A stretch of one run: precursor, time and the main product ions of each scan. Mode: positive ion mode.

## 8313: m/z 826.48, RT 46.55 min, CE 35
mz,intensity
533.23,999
534.24,244

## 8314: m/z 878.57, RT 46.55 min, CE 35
mz,intensity
347.09,45
425.27,44
481.30,88
551.21,623
552.24,646
553.27,908
554.27,905
555.43,50
565.22,813
566.27,765
567.29,999
568.29,931
569.27,34
706.30,38
715.37,49
716.39,82
750.48,39
793.52,34
794.42,73

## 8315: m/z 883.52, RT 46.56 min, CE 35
mz,intensity
453.25,45
505.15,558
533.34,589
591.26,999
619.34,245
647.26,32
673.21,52
687.33,43
717.29,35
721.49,46
745.30,329
746.37,34
757.33,51
785.47,36
813.39,138
825.43,41

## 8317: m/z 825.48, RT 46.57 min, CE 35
mz,intensity
533.24,999

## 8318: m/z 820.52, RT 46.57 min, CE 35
mz,intensity
449.14,209
491.40,288
493.23,294
505.60,241
506.50,451
507.27,412
508.33,189
566.22,192
622.17,215
625.11,357
635.34,373
636.06,287
641.22,437
652.37,409
675.37,189
680.01,228
681.42,302
682.30,330
732.79,369
733.49,999
734.37,734
735.26,259
737.45,267
758.52,198
778.67,215
801.59,206
802.46,439
803.60,232

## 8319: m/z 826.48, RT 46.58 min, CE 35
mz,intensity
533.29,999
534.23,351

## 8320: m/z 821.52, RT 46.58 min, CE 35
mz,intensity
478.12,185
493.29,491
495.70,127
509.25,168
536.31,128
553.33,999
554.18,240
569.18,198
648.45,130
659.57,216
668.28,373
670.21,168
676.77,157
682.67,383
690.89,162
693.65,168
725.04,332
726.74,131
733.62,484
735.48,147
739.02,414
757.48,121
771.12,132
802.88,128
803.70,201
804.62,420
812.59,482
813.44,127

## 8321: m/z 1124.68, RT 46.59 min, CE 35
mz,intensity
994.54,44
995.60,74
1038.62,36
1065.63,386
1066.64,999
1096.62,37
1105.76,104
1106.62,234

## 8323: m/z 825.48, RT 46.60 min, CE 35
mz,intensity
533.20,999

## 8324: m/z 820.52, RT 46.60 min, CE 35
mz,intensity
331.41,199
450.17,266
553.22,254
568.32,222
571.46,279
593.58,227
609.37,235
611.46,254
640.73,424
645.48,204
668.34,342
669.81,201
673.50,212
679.78,308
681.23,435
713.61,206
719.12,225
730.89,432
733.46,714
734.45,408
735.44,206
737.54,312
758.68,220
761.45,495
779.25,526
802.39,999
811.37,285
812.47,584

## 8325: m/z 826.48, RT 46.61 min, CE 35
mz,intensity
533.22,999
534.24,348

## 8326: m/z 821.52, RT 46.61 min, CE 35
mz,intensity
421.39,138
492.17,132
493.33,349
509.39,101
553.53,712
569.09,82
582.26,104
622.40,88
640.70,86
648.07,84
668.41,256
669.52,141
673.54,108
677.11,153
682.59,343
691.40,96
693.85,110
738.80,132
748.27,81
753.67,90
761.54,97
791.37,130
799.58,149
802.41,161
803.65,240
804.28,232
812.67,999
813.60,290

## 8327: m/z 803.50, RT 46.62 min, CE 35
mz,intensity
491.29,90
492.25,148
493.30,69
511.23,999
512.30,34
533.23,456
552.20,60
641.39,41

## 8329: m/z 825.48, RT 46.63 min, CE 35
mz,intensity
533.22,999

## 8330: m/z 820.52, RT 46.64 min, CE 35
mz,intensity
421.75,197
459.01,196
490.53,228
506.84,201
507.50,196
509.13,570
540.33,207
553.24,579
605.24,204
607.27,297
635.30,433
648.01,277
651.21,168
680.41,245
690.55,276
691.47,168
721.39,213
732.32,335
733.39,999
734.45,513
744.47,257
745.87,191
757.35,241
761.39,258
776.36,183
779.35,283
801.53,320
802.47,565

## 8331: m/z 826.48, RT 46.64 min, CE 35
mz,intensity
533.22,999
534.21,270

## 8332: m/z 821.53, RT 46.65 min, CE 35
mz,intensity
478.43,203
484.35,149
493.34,340
553.36,999
569.49,208
576.64,210
631.92,154
648.31,180
659.85,251
668.24,154
668.98,228
676.68,319
677.37,207
682.56,678
691.13,225
709.10,211
724.74,317
733.52,295
735.35,189
739.07,507
756.56,152
787.36,151
792.23,153
799.00,274
803.39,564
804.33,257
812.67,637
813.55,441

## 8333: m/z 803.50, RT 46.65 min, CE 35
mz,intensity
491.20,126
492.26,174
493.21,61
511.33,999
533.35,370
551.31,34
552.26,49

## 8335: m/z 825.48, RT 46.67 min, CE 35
mz,intensity
533.19,999
534.21,32

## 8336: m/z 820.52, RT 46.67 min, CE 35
mz,intensity
493.16,536
507.35,186
510.47,242
520.95,281
553.31,533
567.59,241
623.61,194
640.23,334
652.27,245
653.46,325
654.44,304
665.33,203
666.38,282
706.30,230
707.32,185
732.13,254
733.33,826
734.27,960
735.58,360
737.92,237
757.40,246
760.41,178
788.09,477
790.73,304
798.93,320
802.51,999
803.16,698
812.53,298

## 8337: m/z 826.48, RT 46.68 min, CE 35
mz,intensity
533.28,999
534.25,224

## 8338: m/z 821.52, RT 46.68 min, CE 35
mz,intensity
396.41,186
478.06,142
493.24,175
541.16,137
553.61,374
592.58,153
613.69,152
635.32,167
648.34,121
668.18,141
668.99,115
676.97,142
682.65,320
690.79,317
723.56,132
725.27,273
726.25,116
733.78,184
738.80,189
739.63,125
753.13,122
761.53,131
791.24,137
792.26,230
799.23,330
804.00,999
812.42,351
813.28,481

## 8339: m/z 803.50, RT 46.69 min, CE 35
mz,intensity
491.22,75
492.30,123
493.36,129
511.35,999
533.25,444
552.28,38
641.32,37
729.60,30

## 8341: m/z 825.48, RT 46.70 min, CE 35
mz,intensity
533.26,999
534.27,37

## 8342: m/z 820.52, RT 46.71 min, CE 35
mz,intensity
464.17,101
491.25,107
492.32,257
493.33,190
507.51,199
513.52,127
524.30,113
538.87,143
551.21,104
567.17,175
636.19,128
653.39,243
654.29,109
665.46,131
674.46,160
682.28,122
689.17,170
691.20,98
730.62,126
732.45,249
733.32,999
734.46,559
779.63,227
788.01,118
801.39,360
802.48,239
803.23,390
804.25,124

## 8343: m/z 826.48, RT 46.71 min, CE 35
mz,intensity
533.24,999
534.23,263

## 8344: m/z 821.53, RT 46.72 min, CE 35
mz,intensity
492.85,242
547.27,108
548.89,129
553.38,677
554.11,231
577.09,195
648.32,155
668.32,748
673.86,160
681.40,105
682.33,395
683.10,203
691.13,322
701.79,217
724.96,250
733.50,205
734.48,130
735.50,166
738.71,188
753.41,297
762.82,105
773.00,129
775.30,156
780.14,143
784.19,125
803.32,499
804.36,999
812.62,527

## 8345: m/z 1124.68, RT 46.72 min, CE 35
mz,intensity
995.62,67
1038.60,37
1066.56,999
1096.71,38
1106.60,251

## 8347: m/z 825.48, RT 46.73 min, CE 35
mz,intensity
533.23,999
534.33,33

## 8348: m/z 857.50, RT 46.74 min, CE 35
mz,intensity
533.22,999
534.28,30
565.27,588
695.43,40
773.36,58

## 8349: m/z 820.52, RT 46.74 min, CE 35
mz,intensity
492.17,205
493.39,159
507.23,283
508.25,246
535.96,238
568.64,176
607.30,159
635.26,235
636.50,159
653.27,315
654.36,204
665.30,220
668.27,347
682.27,279
691.17,210
721.39,166
725.27,198
732.32,257
733.48,999
734.41,497
735.54,178
745.79,219
746.87,187
778.89,161
783.35,152
801.32,254
802.45,513
803.33,811

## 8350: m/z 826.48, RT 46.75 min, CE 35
mz,intensity
533.20,999
534.19,346

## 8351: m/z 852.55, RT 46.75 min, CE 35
mz,intensity
417.22,106
511.36,158
523.17,163
525.33,95
538.44,117
553.52,90
555.52,112
567.30,116
568.43,100
569.47,214
570.61,220
593.24,102
623.32,999
627.35,100
641.17,963
655.38,288
669.17,110
673.10,219
709.93,92
731.55,747
732.58,402
763.46,238
785.35,238
793.24,103
794.27,107
802.84,173
817.06,111
834.61,101

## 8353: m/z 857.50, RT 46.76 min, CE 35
mz,intensity
347.20,32
533.21,999
534.22,31
565.26,579
566.38,31
695.41,41
773.30,46

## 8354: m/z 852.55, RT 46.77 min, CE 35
mz,intensity
349.18,65
431.14,71
504.05,100
507.52,60
511.43,211
523.23,80
524.01,55
525.41,213
538.26,210
571.45,137
592.48,68
623.36,810
626.41,148
641.16,819
655.30,125
672.75,373
713.24,64
731.50,999
732.65,236
733.63,81
785.32,164
792.50,65
794.48,66
802.65,195
814.91,78
816.92,250
833.36,245
834.70,120

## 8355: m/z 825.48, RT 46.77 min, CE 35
mz,intensity
533.23,999

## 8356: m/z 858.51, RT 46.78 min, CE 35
mz,intensity
347.30,34
481.23,31
533.23,999
534.27,490
565.23,521
566.27,263
695.39,38
773.24,42
774.28,43

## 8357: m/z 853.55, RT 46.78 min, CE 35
mz,intensity
287.48,240
475.97,393
484.94,749
495.57,432
522.28,356
527.26,255
529.15,501
535.45,309
561.28,433
571.15,371
574.45,483
609.28,350
624.32,804
641.49,594
642.63,684
657.56,314
681.36,644
732.76,338
733.53,694
776.29,361
795.81,400
807.28,282
809.69,240
813.21,310
817.74,999
821.04,352
825.38,253
835.37,375

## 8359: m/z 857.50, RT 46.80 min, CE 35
mz,intensity
481.20,31
533.27,999
534.35,38
565.27,533
773.45,44

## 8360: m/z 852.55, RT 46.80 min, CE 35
mz,intensity
349.36,75
440.03,62
451.29,58
457.18,45
525.29,204
537.50,58
553.47,54
561.32,59
568.35,50
571.07,243
573.92,50
623.25,999
626.49,45
640.57,140
641.34,728
655.44,162
657.36,54
672.75,291
688.86,73
731.53,316
732.47,238
785.19,137
802.69,273
815.82,89
816.85,142
825.37,88
833.58,47
834.49,69

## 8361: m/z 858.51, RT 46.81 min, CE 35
mz,intensity
347.17,37
533.31,999
534.26,567
565.27,524
566.26,349
695.38,32
696.39,33
774.48,49

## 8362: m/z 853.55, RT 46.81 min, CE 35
mz,intensity
356.02,178
369.18,340
371.41,349
383.24,191
405.12,324
450.38,524
527.25,195
533.21,592
553.34,320
556.05,343
561.28,437
570.54,291
579.06,202
593.27,370
641.35,188
656.07,293
658.10,191
665.09,235
690.97,581
708.22,281
723.21,252
731.85,220
733.47,999
794.76,422
803.06,297
817.76,271
830.89,590
835.41,659

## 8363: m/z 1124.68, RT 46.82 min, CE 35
mz,intensity
994.57,59
995.56,64
1038.63,41
1065.64,744
1066.58,999
1105.68,212
1106.61,222

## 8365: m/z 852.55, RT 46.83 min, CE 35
mz,intensity
349.32,44
437.43,171
444.04,49
522.51,81
526.22,80
544.41,102
570.60,192
571.30,71
572.45,160
581.62,103
592.23,187
623.29,999
640.98,659
641.67,93
644.44,121
653.99,57
655.51,278
663.36,53
672.87,415
690.60,127
732.16,684
733.12,193
739.62,59
794.31,80
802.67,377
816.02,145
816.89,123
834.36,113

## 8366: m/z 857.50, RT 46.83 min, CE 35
mz,intensity
533.22,999
534.18,36
565.27,662
695.56,32
773.38,50

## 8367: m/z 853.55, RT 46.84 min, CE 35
mz,intensity
258.32,83
333.25,156
382.93,153
515.48,173
526.54,153
528.92,462
541.20,505
551.52,414
557.44,244
561.68,840
621.36,113
627.95,254
657.29,234
657.90,340
658.67,388
689.39,115
731.57,951
732.74,835
733.88,344
738.66,305
740.28,444
751.72,143
795.19,519
807.64,135
821.41,999
835.22,526

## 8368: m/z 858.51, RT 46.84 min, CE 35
mz,intensity
533.23,999
534.20,582
565.32,571
566.29,377
774.26,48

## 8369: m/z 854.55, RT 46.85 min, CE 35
mz,intensity
287.32,126
331.24,318
363.28,500
364.28,289
421.29,203
437.18,730
483.58,414
502.53,193
511.35,88
530.84,146
542.78,378
561.26,999
562.29,231
596.30,193
637.46,260
658.29,311
701.21,88
728.65,146
732.56,884
804.50,721
810.72,128

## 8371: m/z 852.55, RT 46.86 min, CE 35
mz,intensity
353.13,414
369.27,299
380.20,95
431.34,114
508.99,321
521.91,146
524.94,267
538.59,543
540.54,65
552.32,231
554.15,308
569.53,85
570.54,191
592.18,999
624.11,373
626.04,119
626.69,190
645.47,70
689.39,75
731.68,180
732.56,945
733.44,498
751.99,311
763.65,307
779.67,77
782.07,70
794.46,140
802.39,174

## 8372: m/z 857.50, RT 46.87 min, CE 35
mz,intensity
481.27,39
533.21,999
534.26,33
565.25,763
695.35,34
773.32,45

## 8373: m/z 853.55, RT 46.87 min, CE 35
mz,intensity
360.19,99
500.95,360
541.23,72
562.60,139
570.29,103
593.48,181
624.85,245
657.73,105
686.33,222
732.90,506
733.62,999

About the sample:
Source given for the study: Arabidopsis thaliana
Acquired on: LTQ-FT (Thermo Fisher Scientific)
This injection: genotype: wild-type; isolate: KDRI2022_SE20_AT0001; organism: Arabidopsis thaliana
Project: Arabidopsis thaliana leaf metabolite analysis for a software test
Accession: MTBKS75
